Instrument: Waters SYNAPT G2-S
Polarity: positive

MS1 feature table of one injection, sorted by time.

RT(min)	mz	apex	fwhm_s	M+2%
10.29	451.155	7.3e2	70	-
10.29	648.436	5.9e2	21	-
10.29	255.231	5.3e2	12	-
10.31	305.246	7.9e2	17	-
10.31	257.189	4.6e2	12	-
10.31	323.220	4.3e2	8	-
10.31	619.847	3.9e2	9	-
10.33	443.218	1.7e3	6	-
10.33	517.349	1.7e3	14	-
10.33	496.420	1.6e3	14	-
10.33	479.393	1.1e3	12	-
10.33	235.205	7.1e2	8	-
10.33	666.352	4.4e2	9	-
10.33	241.235	4.0e2	8	-
10.35	427.244	1.3e3	4	-
10.35	686.539	4.6e2	8	-
10.36	337.273	8.4e2	97	-
10.36	659.478	5.1e2	26	-
10.36	691.493	5.0e2	9	-
10.36	611.841	4.9e2	10	-
10.36	937.723	3.5e2	8	-
10.38	707.471	4.4e2	7	-
10.38	631.391	4.0e2	13	-
10.40	299.258	2.5e3	4	-
10.40	642.513	7.2e2	13	-
10.40	326.377	5.0e2	35	-
10.40	688.360	4.2e2	24	-
10.42	351.250	1.5e3	10	-
10.42	435.367	8.2e2	14	-
10.42	473.324	8.2e2	16	-
10.42	735.522	7.3e2	10	-
10.42	663.447	6.6e2	15	-
10.42	402.357	5.1e2	53	-
10.43	367.189	1.7e3	9	-
10.43	647.467	7.5e2	14	-
10.43	619.420	7.2e2	12	-
10.43	271.205	6.6e2	8	-
10.43	385.178	6.3e2	40	-
10.43	365.156	4.9e2	14	-
10.43	830.670	4.7e2	7	-
10.43	281.100	4.6e2	16	-
10.43	265.130	4.2e2	12	-
10.43	706.482	4.2e2	24	-
10.46	603.443	1.2e3	11	-
10.46	598.487	9.2e2	14	-
10.46	437.313	5.6e2	8	-
10.46	273.166	4.6e2	13	-
10.48	900.747	7.4e2	19	-
10.48	393.208	6.8e2	47	-
10.48	641.858	5.6e2	32	-
10.48	887.720	5.0e2	7	-
10.49	666.601	3.0e3	5	-
10.49	570.456	1.4e3	7	-
10.49	245.880	9.4e2	152	-
10.49	338.341	5.0e2	10	-
10.51	526.430	2.5e3	5	-
10.51	554.461	1.1e3	13	-
10.51	575.392	7.2e2	10	-
10.51	626.426	5.6e2	33	-
10.51	803.653	4.8e2	6	-
10.53	482.404	2.5e3	5	-
10.53	531.383	2.1e3	5	-
10.53	547.360	2.0e3	5	-
10.53	559.416	1.6e3	15	-
10.53	692.616	1.2e3	5	-
10.53	241.203	6.5e2	20	-
10.53	453.343	5.6e2	14	-
10.53	714.473	5.2e2	16	-
10.53	409.182	5.2e2	35	-
10.53	664.373	4.8e2	9	-
10.55	503.334	2.8e3	5	-
10.55	459.307	2.7e3	4	-
10.55	465.377	2.1e3	4	-
10.55	438.378	1.3e3	4	-
10.55	148.962	8.3e2	50	-
10.55	510.436	8.0e2	8	-
10.55	241.177	6.0e2	25	-
10.56	337.234	2.4e3	6	-
10.56	415.280	2.0e3	4	-
10.56	205.121	7.4e2	11	-
10.58	237.221	1.1e3	6	-
10.58	155.974	7.3e2	29	-
10.58	156.113	6.2e2	14	-
10.58	611.852	5.1e2	26	-
10.58	867.687	4.8e2	8	-
10.61	108.518	2.8e3	96	-
10.61	140.992	2.6e3	132	-
10.61	154.990	2.6e3	58	-
10.61	131.974	2.5e3	62	-
10.61	109.515	1.3e3	103	-
10.61	207.017	1.2e3	92	-
10.62	243.884	2.2e3	166	-
10.62	515.390	1.9e3	14	-
10.62	182.962	1.7e3	107	-
10.62	171.978	1.2e3	157	-
10.62	137.965	1.2e3	117	-
10.62	132.947	7.3e2	24	-
10.62	531.366	6.6e2	6	-
10.62	801.632	6.5e2	23	-
10.62	125.091	6.1e2	12	-
10.62	919.722	6.0e2	6	-
10.64	788.671	1.1e3	74	-
10.64	112.967	7.9e2	49	-
10.64	385.834	7.4e2	75	-
10.64	381.204	7.2e2	14	-
10.64	114.958	6.2e2	46	-
10.64	706.483	5.6e2	10	-
10.64	681.992	5.2e2	17	-
10.66	283.263	7.3e2	54	-
10.66	194.117	6.4e2	28	-
10.66	789.603	6.0e2	20	-
10.68	640.445	8.2e2	28	-
10.68	349.182	5.9e2	8	-
10.68	199.996	5.8e2	32	-
10.68	402.357	5.4e2	14	-
10.69	787.668	2.0e3	77	-
10.69	138.980	1.4e3	132	-
10.69	385.332	1.3e3	105	-
10.69	197.996	9.5e2	49	-
10.69	215.889	9.0e2	44	-
10.69	337.104	7.0e2	26	-
10.69	636.889	6.2e2	14	-
10.69	595.917	5.6e2	15	-
10.71	146.980	2.8e3	221	-
10.71	694.632	2.4e3	6	-
10.71	128.961	1.2e3	159	-
10.71	185.997	9.4e2	101	-
10.71	1171.251	6.1e2	25	-
10.73	313.273	2.5e3	6	-
10.73	133.974	2.3e3	116	-
10.73	100.510	1.5e3	46	-
10.73	169.984	1.2e3	99	-
10.73	120.965	1.1e3	106	-
10.73	135.970	9.8e2	61	-
10.73	911.752	8.3e2	9	-
10.73	114.965	6.6e2	39	-
10.73	281.100	6.0e2	8	-
10.75	184.001	2.6e3	110	-
10.75	471.365	1.8e3	19	-
10.75	341.245	1.6e3	7	-
10.75	156.991	1.1e3	48	-
10.75	137.093	6.7e2	15	-
10.75	867.684	5.8e2	7	-
10.77	119.957	1.3e3	129	-
10.77	398.339	7.9e2	70	-
10.77	887.720	7.4e2	9	-
10.77	495.439	6.3e2	22	-
10.79	814.690	1.1e3	99	-
10.79	234.135	6.4e2	8	-
10.79	789.677	6.1e2	23	-
10.79	124.051	6.1e2	9	-
10.79	210.134	5.9e2	13	-
10.79	185.081	5.8e2	7	-
10.80	171.099	8.4e2	49	-
10.80	370.354	8.3e2	52	-
10.80	394.301	7.3e2	48	-
10.80	457.271	6.8e2	37	-
10.80	430.388	5.8e2	19	-
10.82	166.993	1.2e3	100	-
10.82	184.073	8.8e2	70	-
10.82	123.965	8.0e2	50	-
10.82	615.452	7.4e2	42	-
10.82	140.976	6.9e2	40	-
10.82	731.579	6.2e2	19	-
10.82	913.731	5.6e2	14	-
10.84	813.687	1.6e3	180	-
10.84	236.167	8.4e2	109	-
10.84	788.677	7.9e2	7	-
10.84	150.078	6.8e2	39	-
10.84	607.563	5.9e2	4	-
10.86	901.725	7.0e2	24	-
10.86	666.347	6.5e2	22	-
10.86	210.171	6.4e2	10	-
10.86	213.088	6.1e2	18	-
10.87	105.954	1.6e3	220	-
10.87	125.091	7.1e2	23	-
10.87	640.445	6.8e2	17	-
10.87	277.105	6.5e2	11	-
10.87	920.716	6.2e2	22	-
10.90	102.954	1.7e3	111	-
10.90	150.086	1.2e3	38	-
10.90	111.020	8.3e2	39	-
10.90	108.056	8.1e2	52	-
10.90	825.692	7.7e2	26	-
10.90	427.338	7.5e2	17	-
10.90	817.717	6.6e2	8	-
10.92	457.349	2.6e3	6	-
10.92	385.272	1.9e3	6	-
10.92	830.724	1.5e3	25	-
10.92	111.968	9.6e2	69	-
10.92	145.981	9.0e2	102	-
10.92	241.235	7.4e2	45	-
10.92	830.672	7.2e2	26	-
10.92	204.088	7.1e2	32	-
10.93	664.436	7.8e2	52	-
10.93	706.486	6.0e2	16	-
10.95	702.425	8.8e2	47	-
10.95	858.757	7.3e2	51	-
10.95	177.096	7.2e2	27	-
10.95	349.184	6.5e2	7	-
